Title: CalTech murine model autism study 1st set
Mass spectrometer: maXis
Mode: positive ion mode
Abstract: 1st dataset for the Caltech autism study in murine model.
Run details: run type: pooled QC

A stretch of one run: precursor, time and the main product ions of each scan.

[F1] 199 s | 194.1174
194.120 100
135.042 16
171.989 12
149.991 8
181.117 8
154.019 7
84.957 7
177.111 7
109.992 7
153.976 7

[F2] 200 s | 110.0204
87.003 100
77.997 14
88.024 14
82.996 14
99.016 11
96.009 11
86.007 9

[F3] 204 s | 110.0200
87.005 100
106.035 49
80.008 32
99.012 26
97.013 25
82.999 16

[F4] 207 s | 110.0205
87.005 100
96.010 70
99.014 44
86.007 38
77.999 29
107.028 27
86.988 19
88.005 19

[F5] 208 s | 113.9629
113.963 100
90.946 17

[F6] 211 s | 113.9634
113.964 100
90.945 33

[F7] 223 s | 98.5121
96.009 100
86.983 33
77.997 28
91.007 23

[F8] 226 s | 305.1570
305.154 100
201.992 16
267.045 10
303.213 10
86.095 8
177.033 8
247.994 8
266.927 8
179.055 8
255.089 8

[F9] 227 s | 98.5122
87.004 100
96.009 49
95.012 19
97.001 12

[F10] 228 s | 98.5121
96.010 100
77.999 68
87.004 49
88.027 35

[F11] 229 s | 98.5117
96.009 100
87.004 82
86.006 33
90.949 19
90.126 12

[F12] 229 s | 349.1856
349.181 100
302.771 15
292.043 12
158.999 12
192.932 12
244.964 11
346.969 11
134.876 10
136.073 10
79.005 9

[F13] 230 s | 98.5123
87.003 100
96.008 28
79.017 23

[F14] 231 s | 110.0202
87.004 100
96.007 72
86.007 36
78.000 31
88.004 18
90.950 17
95.009 17
88.023 16
87.119 15
99.951 11

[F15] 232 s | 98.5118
77.979 100
86.007 85
86.875 68
87.004 68
96.010 61

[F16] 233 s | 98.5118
87.004 100
96.007 58
97.011 20
77.997 19
88.006 16

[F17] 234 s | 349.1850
349.183 100
257.262 11
330.172 10
209.952 9
277.998 9
241.042 8
282.094 8
229.082 8
297.955 8
311.058 8

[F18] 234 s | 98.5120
98.512 100
87.004 63
96.010 39
89.513 20
84.139 17
87.506 17
96.529 15

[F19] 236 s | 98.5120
87.004 100
96.011 52
82.997 33
77.996 25
90.945 23

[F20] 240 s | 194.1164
194.120 100
135.041 41
153.985 30
187.954 22
127.999 17
120.084 16
117.068 15
152.926 15
192.061 15
127.086 13

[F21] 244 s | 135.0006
135.003 100
98.979 32
113.032 22
124.017 21
111.030 19
123.964 16
132.045 15
115.023 15
117.019 14
109.023 13

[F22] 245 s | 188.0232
164.031 100
146.998 37
170.116 31
146.017 21
128.987 20
140.021 18
169.088 18
165.008 16
147.055 14
102.968 13

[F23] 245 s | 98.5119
87.002 100
96.010 96
77.998 80

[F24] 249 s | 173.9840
155.974 100
173.983 100
149.941 34
131.930 31
150.012 27
132.003 20
133.929 8
167.972 7
167.950 7
156.973 7

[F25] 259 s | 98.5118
87.004 100
82.997 35
86.008 28
92.985 21
95.010 17

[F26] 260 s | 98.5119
87.005 100
88.965 26
96.009 25

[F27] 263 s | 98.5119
87.003 100
90.010 43
96.013 37
86.006 30

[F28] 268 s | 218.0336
98.975 100
140.001 91
195.016 76
177.016 63
176.981 56
194.034 50
131.041 46
120.076 44
117.069 43
170.043 43

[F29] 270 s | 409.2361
409.236 100
129.103 23
360.080 11
110.071 10
402.942 10
167.029 9
245.008 9
166.061 9
334.683 8
373.143 8

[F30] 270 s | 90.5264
87.006 100
88.025 25
78.889 18
79.011 10
78.000 9

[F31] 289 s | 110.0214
87.004 100
96.009 62
98.017 53
110.020 35
99.013 20
107.021 19
77.020 17
86.009 17
98.988 15

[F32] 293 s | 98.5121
87.004 100
95.026 15
82.998 10

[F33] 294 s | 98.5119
87.005 100
88.945 23

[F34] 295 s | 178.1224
178.124 100
98.976 25
102.060 21
116.987 12
116.067 11
156.981 11
136.047 11
97.991 10
137.963 9
119.050 9

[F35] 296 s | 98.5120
87.006 100
96.010 43
90.934 40

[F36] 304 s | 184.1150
184.115 100
161.101 57
81.070 24
159.969 23
141.953 22
144.023 18
143.088 18
115.980 13
156.135 13
171.008 13

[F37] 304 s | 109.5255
95.010 100
96.005 89
87.003 69
77.993 43
107.033 39
99.946 33
86.004 31

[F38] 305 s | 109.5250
87.004 100
96.009 44
86.028 27
99.011 20
82.999 18
90.948 16
105.016 14
95.011 12
88.939 9

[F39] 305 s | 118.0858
118.086 100
98.975 21

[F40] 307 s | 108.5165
87.001 100
96.007 63
76.999 56
95.012 47
105.018 46
106.861 37

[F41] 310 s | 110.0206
87.004 100
99.013 86
96.009 81
82.999 40
90.007 33
88.022 29
98.990 28
97.010 26
86.007 18

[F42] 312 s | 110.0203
87.005 100
96.007 55
98.014 35
101.010 22
88.069 21
99.013 19
103.033 14
77.996 8
99.946 8

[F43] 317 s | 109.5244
87.004 100
86.006 38
77.998 22
95.013 17
89.012 16
79.023 13

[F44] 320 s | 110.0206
99.015 100
98.013 63
77.998 61
77.979 56
82.995 41
100.050 26

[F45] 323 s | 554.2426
554.246 100
518.218 14
537.235 11
536.236 11
519.008 7
390.893 6
536.677 6
437.102 6
462.530 6
540.506 6

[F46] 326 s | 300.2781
300.278 100
140.139 6
262.185 6
235.163 5
230.933 4
269.138 4
189.016 4
264.231 4
262.997 4
200.921 4

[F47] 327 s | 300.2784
300.275 100
124.116 15
204.936 15
283.157 12
198.957 12
269.132 12
274.952 12
259.010 11
201.980 11
226.963 11

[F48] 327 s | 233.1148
233.117 100
201.010 18
195.007 14
190.079 13
225.035 12
148.049 10
201.925 10
217.113 9
191.020 8
166.912 5

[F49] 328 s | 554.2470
554.246 100
536.238 18
518.226 11
537.239 9
500.219 8
538.246 3
519.236 3
501.222 3
300.275 2
488.215 2

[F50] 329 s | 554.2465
554.247 100
536.234 30
518.225 14
500.214 9
537.242 9
519.240 4
520.216 2
126.021 2
502.213 2
501.221 2

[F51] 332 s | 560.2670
560.266 100
557.238 22
558.257 19
519.008 18
364.975 18
239.019 14
294.001 14
304.930 14
362.930 14
494.913 14

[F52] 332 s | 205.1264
205.126 100
187.115 40
193.016 16
81.073 14
156.065 13
181.047 13
175.021 11
187.063 11
181.970 11
193.040 11

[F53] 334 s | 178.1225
178.124 100
159.115 12
150.008 11
119.042 11
121.060 10
159.010 8
166.932 8
143.089 8
136.935 8
140.997 8

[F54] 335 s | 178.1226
178.124 100
166.086 13
116.986 11
133.099 9
165.005 8
148.001 7
164.011 7
164.992 7
131.082 7
133.963 6

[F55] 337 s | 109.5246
87.003 100
96.010 48
95.011 28
86.003 20
98.020 20
89.012 19
83.000 19
78.001 14
104.079 7

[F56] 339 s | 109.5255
87.004 100
96.009 46
98.013 37
77.997 14
86.007 12
99.944 9

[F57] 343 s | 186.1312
163.116 100
145.106 30
98.975 28
164.032 21
127.096 19
164.124 16
162.033 14
125.987 12
77.004 12
115.063 12

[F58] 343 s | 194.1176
194.119 100
135.041 18
184.016 15
169.010 12
189.034 11
188.993 11
165.130 10
181.083 10
158.016 8
186.993 8

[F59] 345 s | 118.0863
118.086 100
116.986 11
117.078 10

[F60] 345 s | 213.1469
213.146 100
188.056 9
131.950 9
133.083 9
193.016 8
148.007 8
131.932 8
130.846 8
186.030 7
185.020 7

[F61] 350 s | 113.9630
113.963 100
90.948 18
85.063 10
83.061 9

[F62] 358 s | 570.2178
570.217 100
516.185 67
534.191 23
517.185 22
554.250 16
568.224 16
421.095 11
526.107 11
436.077 10
533.198 10

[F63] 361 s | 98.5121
87.005 100
81.956 51
96.010 45
90.010 39
77.998 33

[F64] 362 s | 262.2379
262.240 100
214.220 14
172.081 11
194.995 10
204.996 10
147.118 10
203.084 9
245.000 9
240.998 9
177.016 9

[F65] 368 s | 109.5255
87.004 100
99.009 27
96.011 19
77.001 18
107.015 16
77.995 15
98.006 14
86.006 12
98.947 11

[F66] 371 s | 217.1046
217.106 100
194.988 17
174.978 14
193.027 12
183.111 11
97.989 11
100.985 11
170.987 10
187.058 10
191.018 10

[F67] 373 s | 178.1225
119.052 100
165.058 75
122.013 72
135.115 68
128.036 49
133.009 49
134.950 47
119.032 45
167.022 45
150.014 43

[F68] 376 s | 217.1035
217.105 100
175.020 13
167.020 12
173.981 12
134.993 12
133.928 10
158.019 9
165.095 9
192.942 9
212.994 9

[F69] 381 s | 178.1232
178.124 100
119.047 17
150.009 11
115.999 11
174.889 8
98.972 8
115.050 7
173.081 7
136.930 5
162.111 5

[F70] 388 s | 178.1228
178.124 100
158.997 27
135.014 19
98.977 16
150.087 16
145.064 15
145.035 13
154.053 10
131.084 9
155.985 9

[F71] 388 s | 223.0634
223.063 100
207.031 51
119.050 14
168.978 14
209.019 14
139.992 14
98.975 13
117.955 13
118.997 13
167.000 13

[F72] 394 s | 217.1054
217.107 100
195.021 27
165.011 20
213.013 14
111.116 13
140.005 13
136.960 13
169.071 13
180.975 12
109.095 11

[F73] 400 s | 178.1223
178.124 100
116.004 11
159.089 9
91.058 9
120.053 9
98.977 9
155.003 9
130.999 8
158.994 8
113.012 7

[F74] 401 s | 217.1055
217.106 100
98.975 23
95.980 17
129.994 17
147.001 16
139.997 14
135.964 13
140.983 13
193.000 13
209.045 13

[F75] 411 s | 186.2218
186.223 100
181.011 15
146.014 9
140.006 9
128.983 8
178.998 8
162.009 7
162.998 7
98.979 6
164.033 6

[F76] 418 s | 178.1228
178.124 100
159.007 18
119.048 16
132.971 13
131.006 11
167.975 11
91.055 11
97.988 11
159.084 10
138.966 10

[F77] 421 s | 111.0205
87.004 100
96.010 95
88.004 35
78.000 25
109.019 18
90.986 17
84.991 17
99.946 16
99.014 15
90.008 14

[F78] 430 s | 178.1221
178.124 100
135.971 10
114.999 8
155.976 7
165.008 7
136.038 6
119.049 6
135.029 6
147.985 5
161.133 5

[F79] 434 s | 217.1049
217.105 100
98.991 13
132.000 11
199.007 11
134.885 11
174.988 10
140.961 9
175.951 8
113.987 8
184.015 8

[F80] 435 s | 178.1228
178.124 100
119.046 31
155.986 10
128.997 10
91.053 9
154.944 9
165.996 8
159.947 7
93.975 7
98.977 6

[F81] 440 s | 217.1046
217.106 100
133.929 18
206.076 13
152.973 12
159.010 12
192.996 11
158.009 11
199.079 10
140.997 10
195.081 10

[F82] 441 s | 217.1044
217.105 100
129.125 14
117.067 12
109.099 12
74.939 11
84.079 11
194.996 11
194.082 11
148.007 10
142.952 10

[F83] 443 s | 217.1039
217.106 100
174.953 38
152.896 18
151.935 13
159.004 11
158.018 11
194.003 11
182.017 10
87.104 10
175.156 9

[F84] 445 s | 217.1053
217.104 100
153.937 30
158.008 24
139.999 21
159.003 16
133.925 15
176.025 15
176.981 15
149.008 14
81.963 13

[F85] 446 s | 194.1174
194.119 100
135.044 15
181.106 9
148.004 8
181.044 8
175.150 8
190.964 6
159.018 5
170.958 5
177.122 5

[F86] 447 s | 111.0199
87.005 100
97.011 55
96.009 45
100.009 31
98.003 27
99.013 24
106.018 18
89.000 16
107.025 16
77.998 16

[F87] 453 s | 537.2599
119.085 100
415.213 77
123.056 70
135.080 41
120.088 23
417.220 15
416.224 12
381.111 9
124.085 9
282.141 9

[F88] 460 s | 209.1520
209.155 100
84.961 23
150.067 18
166.959 14
124.969 13
135.117 13
166.998 13
168.004 13
154.998 13
199.932 12

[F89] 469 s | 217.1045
217.105 100
174.957 34
127.115 15
176.978 12
211.053 12
173.025 11
194.964 11
177.015 10
135.925 10
148.062 10

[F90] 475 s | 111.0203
87.004 100
97.009 61
106.015 54
88.004 47
99.011 43
96.008 40
111.023 26
79.997 17
89.012 17
100.013 15

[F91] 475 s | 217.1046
217.106 100
174.954 14
176.954 13
159.010 12
192.999 11
105.033 8
127.981 8
192.977 8
194.981 7
115.956 6

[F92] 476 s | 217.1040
217.102 100
153.933 13
195.115 11
98.975 11
135.925 10
133.933 10
116.994 9
132.970 9
159.007 9
206.097 8

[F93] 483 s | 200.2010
200.202 100
175.985 62
157.977 30
98.980 15
177.005 14
80.941 14
159.005 14
177.953 13
183.145 11
195.969 11

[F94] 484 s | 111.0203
87.005 100
97.009 53
88.004 50
96.010 45
99.015 40
100.013 26
78.000 21
109.021 17
105.015 15
106.012 13

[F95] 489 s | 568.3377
184.073 100
568.343 67
566.328 9
185.077 6
536.895 6
316.856 5
203.087 5
86.097 4
491.914 4
352.814 4

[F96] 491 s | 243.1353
243.138 100
134.023 10
239.087 10
83.087 8
206.062 8
182.926 7
141.002 6
158.974 6
164.992 6
221.980 5

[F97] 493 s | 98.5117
87.004 100
96.010 85
95.015 39
88.004 26
76.931 21

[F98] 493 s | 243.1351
243.133 100
239.913 20
197.086 17
164.983 15
236.895 12
118.943 10
172.990 10
109.105 10
189.069 8
231.875 8

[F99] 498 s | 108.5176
87.004 100
98.015 29
97.985 24
96.008 22
97.010 22
89.007 20

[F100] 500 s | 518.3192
518.325 100
146.983 24
459.251 22
314.280 14
206.912 12
375.159 10
313.279 9
364.956 9
494.782 9
85.066 8
